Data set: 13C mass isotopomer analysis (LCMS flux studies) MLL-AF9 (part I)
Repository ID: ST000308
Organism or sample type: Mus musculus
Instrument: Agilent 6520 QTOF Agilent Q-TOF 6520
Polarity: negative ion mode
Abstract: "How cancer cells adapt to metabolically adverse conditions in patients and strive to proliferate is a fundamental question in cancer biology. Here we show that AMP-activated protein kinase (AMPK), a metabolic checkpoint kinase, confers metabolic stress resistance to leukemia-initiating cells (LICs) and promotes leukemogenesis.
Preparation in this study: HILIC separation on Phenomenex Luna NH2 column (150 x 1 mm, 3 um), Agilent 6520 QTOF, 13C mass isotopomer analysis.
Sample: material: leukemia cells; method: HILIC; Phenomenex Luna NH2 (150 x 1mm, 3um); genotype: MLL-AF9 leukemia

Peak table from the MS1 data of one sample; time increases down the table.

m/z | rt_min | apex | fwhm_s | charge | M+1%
644.027 | 15.45 | 2.7e3 | 9 | - | -
679.998 | 15.45 | 2.6e3 | 9 | 1 | 27
288.064 | 15.45 | 1.7e3 | 9 | - | -
276.928 | 15.45 | 1.5e3 | 11 | - | -
271.154 | 15.45 | 1.5e3 | 19 | - | -
710.048 | 15.47 | 5.5e3 | 8 | 1 | 32
384.983 | 15.47 | 4.9e3 | 10 | 1 | 21
217.004 | 15.47 | 3.6e3 | 23 | - | -
362.003 | 15.47 | 1.9e3 | 8 | - | -
684.050 | 15.49 | 4.8e3 | 7 | - | -
213.013 | 15.49 | 3.8e3 | 8 | - | -
257.921 | 15.49 | 2.5e3 | 7 | - | -
402.995 | 15.49 | 1.8e3 | 11 | - | -
618.081 | 15.50 | 3.9e3 | 7 | 1 | 48
323.030 | 15.50 | 3.6e3 | 11 | - | -
917.919 | 15.50 | 1.3e3 | 10 | - | -
587.028 | 15.52 | 5.3e3 | 9 | - | -
589.035 | 15.52 | 3.1e3 | 9 | 1 | 34
138.978 | 15.52 | 2.4e3 | 11 | - | -
327.980 | 15.52 | 2.2e3 | 8 | - | -
573.068 | 15.52 | 1.9e3 | 10 | - | -
265.081 | 15.52 | 1.8e3 | 6 | - | -
669.022 | 15.52 | 1.6e3 | 8 | 1 | 52
726.020 | 15.52 | 1.4e3 | 4 | - | -
323.027 | 15.54 | 4.3e3 | 6 | - | -
231.016 | 15.54 | 2.6e3 | 11 | - | -
270.969 | 15.54 | 2.6e3 | 5 | - | -
522.042 | 15.54 | 2.1e3 | 9 | - | -
78.959 | 15.54 | 1.6e3 | 13 | - | -
187.062 | 15.54 | 1.4e3 | 7 | - | -
250.990 | 15.54 | 1.4e3 | 9 | - | -
591.042 | 15.54 | 1.2e3 | 5 | 1 | 46
156.926 | 15.55 | 4.1e3 | 7 | - | -
194.928 | 15.55 | 3.6e3 | 7 | - | -
212.961 | 15.55 | 3.0e3 | 8 | - | -
685.000 | 15.55 | 2.2e3 | 5 | - | -
283.263 | 15.55 | 2.0e3 | 135 | - | -
306.988 | 15.55 | 1.8e3 | 8 | 1 | 30
669.018 | 15.55 | 1.7e3 | 8 | 1 | 49
687.005 | 15.55 | 1.7e3 | 6 | - | -
